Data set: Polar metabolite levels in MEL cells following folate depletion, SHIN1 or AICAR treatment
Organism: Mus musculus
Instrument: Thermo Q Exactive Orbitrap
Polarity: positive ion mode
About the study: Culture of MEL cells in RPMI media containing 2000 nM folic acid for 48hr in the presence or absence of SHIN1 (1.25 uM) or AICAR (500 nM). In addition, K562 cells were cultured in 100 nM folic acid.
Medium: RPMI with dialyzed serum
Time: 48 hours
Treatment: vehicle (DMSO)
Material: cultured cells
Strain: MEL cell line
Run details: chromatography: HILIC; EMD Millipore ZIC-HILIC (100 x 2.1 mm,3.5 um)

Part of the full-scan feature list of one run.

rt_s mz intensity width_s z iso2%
482 261.144 2.4e5 21 - -
484 205.082 9.8e5 23 - -
484 252.108 8.4e5 13 - -
484 147.023 8.2e5 16 - -
484 212.056 8.0e5 14 - -
484 244.080 6.8e5 43 - -
484 288.119 5.5e5 8 - -
484 317.098 5.2e5 13 1 -
484 292.114 4.2e5 10 - -
484 350.102 4.0e5 8 - -
484 188.103 3.9e5 21 - -
484 194.042 3.5e5 11 - -
484 236.077 3.3e5 16 - -
484 285.108 3.1e5 11 - -
484 380.149 2.6e5 9 1 -
485 259.093 6.2e5 11 - -
485 366.133 5.5e5 10 1 -
485 276.119 4.1e5 13 1 -
486 117.066 1.7e6 25 - -
486 213.124 1.3e6 23 1 -
486 243.098 9.4e5 18 - -
486 229.043 8.6e5 14 - -
486 224.059 6.9e5 14 - -
486 141.030 4.9e5 14 - -
486 313.053 4.8e5 13 - -
486 365.082 3.9e5 9 - -
486 246.022 3.7e5 14 - -
486 158.154 3.7e5 75 - -
486 227.108 3.5e5 11 - -
486 211.012 3.4e5 11 - -
486 240.108 3.1e5 11 - -
486 261.120 2.9e5 10 - -
486 746.606 2.7e5 80 - -
487 315.083 1.4e6 13 1 -
488 287.088 1.4e6 19 1 -
488 77.027 1.1e6 9 - -
488 146.045 9.0e5 39 - -
488 344.116 7.8e5 9 - -
488 405.570 7.1e5 10 1 -
488 280.103 5.5e5 67 1 -
488 189.051 5.4e5 16 - -
488 199.624 4.2e5 14 - -
488 193.083 4.0e5 11 - -
488 218.988 3.8e5 14 - -
488 215.055 3.5e5 14 - -
488 308.098 3.4e5 27 - -
488 245.038 3.3e5 9 - -
488 443.111 3.1e5 7 - -
488 188.019 3.1e5 23 - -
488 761.588 2.5e5 71 - -
488 186.088 2.4e5 16 - -
490 158.093 1.2e6 18 - -
490 279.046 1.0e6 11 1 14
490 244.129 9.1e5 18 - -
490 172.074 7.8e5 9 - -
490 442.979 7.2e5 13 1 -
490 78.037 7.0e5 11 - -
490 276.066 6.4e5 9 1 -
490 167.053 4.3e5 11 - -
490 100.112 3.7e5 16 - -
490 205.046 2.8e5 18 - -
493 171.070 1.2e6 16 - -
493 172.075 1.2e6 14 - -
493 174.071 1.1e6 16 - -
493 107.066 8.2e5 16 - -
493 194.049 7.1e5 11 - -
493 141.066 6.1e5 39 - -
493 383.155 5.2e5 10 - -
493 74.024 3.5e5 16 - -
493 342.093 2.7e5 14 - -
494 333.031 2.6e5 9 - -
495 173.067 1.5e6 16 - -
495 77.027 1.4e6 9 - -
495 225.048 1.2e6 14 - -
495 147.077 7.9e5 39 - -
495 153.040 6.0e5 16 - -
495 156.040 5.8e5 16 - -
495 173.074 5.3e5 16 - -
495 173.059 4.2e5 11 - -
495 256.045 3.7e5 11 - -
495 75.026 2.4e5 14 - -
495 318.130 2.4e5 27 - -
497 301.067 8.6e5 10 1 -
497 121.040 7.3e5 11 - -
497 236.150 5.7e5 16 - -
497 194.118 3.9e5 87 - -
497 260.077 3.5e5 36 - -
497 161.056 2.6e5 25 - -
497 203.075 2.5e5 11 - -
497 250.051 2.4e5 13 - -
497 200.041 2.4e5 11 - -
500 234.077 2.2e6 34 - -
500 162.076 1.7e6 36 - -
500 232.082 1.5e6 20 1 -
500 231.098 1.5e6 36 1 -
500 292.067 1.4e6 15 1 -
500 213.016 1.2e6 14 - -
500 347.089 9.5e5 10 1 -
500 174.076 8.4e5 25 - -
500 216.050 7.3e5 14 - -
500 139.050 6.5e5 14 - -
500 204.064 4.8e5 11 - -
500 271.056 4.8e5 11 - -
500 291.119 4.4e5 22 - -
500 365.098 4.1e5 10 1 -
500 230.042 3.5e5 9 - -
500 226.092 2.8e5 20 - -
500 149.035 2.8e5 11 - -
500 303.119 2.6e5 18 - -
500 295.114 2.5e5 31 - -
501 296.098 1.7e6 16 - -
502 177.088 1.2e6 14 - -
502 150.076 6.7e5 25 - -
502 164.995 4.4e5 11 - -
502 352.088 4.3e5 28 - -
502 168.077 3.5e5 11 - -
502 347.073 3.3e5 12 - -
502 212.106 2.7e5 18 - -
503 369.114 1.1e6 33 1 -
504 160.061 2.0e6 11 - -
504 173.021 1.4e6 11 - -
504 391.081 7.6e5 10 1 -
504 243.061 7.4e5 18 - -
504 321.093 7.3e5 17 1 -
504 413.063 6.7e5 10 1 -
504 424.122 6.1e5 7 - -
504 248.077 5.9e5 36 - -
504 192.109 5.7e5 20 - -
504 98.984 5.3e5 11 - -
504 336.077 4.9e5 14 1 -
504 88.039 4.8e5 16 - -
504 189.037 4.6e5 9 - -
504 245.113 3.9e5 23 - -
504 352.055 3.6e5 14 - -
504 288.083 3.4e5 14 - -
504 285.014 3.3e5 9 - -
504 458.131 3.3e5 10 - -
504 380.112 2.9e5 10 - -
504 350.121 2.7e5 7 - -
504 134.045 2.7e5 23 - -
505 332.065 1.4e6 14 1 -
505 311.029 7.8e5 15 1 -
505 337.020 6.8e5 16 1 -
505 447.066 6.7e5 12 1 -
505 299.088 2.8e5 23 - -
505 366.116 2.3e5 11 - -
506 154.071 2.2e6 11 - -
506 119.034 1.1e6 14 - -
506 214.071 8.2e5 16 - -
506 431.089 7.8e5 11 1 -
506 297.027 7.8e5 12 - -
506 137.045 7.2e5 11 - -
506 297.040 7.2e5 14 - -
506 442.117 4.8e5 14 - -
506 450.091 4.6e5 10 - -
506 263.057 4.1e5 16 - -
506 455.047 4.1e5 12 1 -
506 301.103 3.7e5 20 - -
506 172.116 3.6e5 77 - -
506 315.038 3.3e5 12 - -
506 227.103 3.0e5 23 - -
506 378.114 2.9e5 10 - -
506 280.072 2.9e5 15 - -
506 236.059 2.8e5 9 - -
506 235.030 2.6e5 14 - -
506 223.027 2.3e5 9 - -
507 281.068 1.2e6 16 1 -
507 259.006 5.2e5 9 - -
507 334.983 3.1e5 14 - -
507 390.097 2.4e5 11 1 -
509 257.077 2.1e6 10 1 -
509 275.088 1.4e6 31 - -
509 130.050 1.1e6 23 - -
509 293.098 1.1e6 17 1 -
509 278.087 9.8e5 20 - -
509 351.104 9.6e5 14 1 -
509 143.045 8.6e5 16 - -
509 236.077 7.7e5 20 - -
509 268.066 7.3e5 14 - -
509 218.048 5.6e5 11 - -
509 122.027 5.6e5 14 - -
509 273.072 5.6e5 18 - -
509 398.093 5.3e5 17 - -
509 331.114 5.1e5 11 - -
509 349.077 4.9e5 14 - -
509 172.024 4.9e5 23 - -
509 200.056 4.8e5 25 - -
509 315.119 4.4e5 10 - -
509 171.040 4.4e5 30 - -
509 263.087 4.4e5 22 - -
509 291.082 4.2e5 25 - -
509 403.128 4.0e5 12 - -
509 235.063 3.9e5 20 - -
509 666.133 3.8e5 11 - -
509 303.083 3.7e5 25 - -
509 266.087 3.4e5 31 - -
509 373.088 3.4e5 19 - -
509 335.109 3.2e5 24 - -
509 302.087 2.7e5 22 - -
509 458.078 2.7e5 12 - -
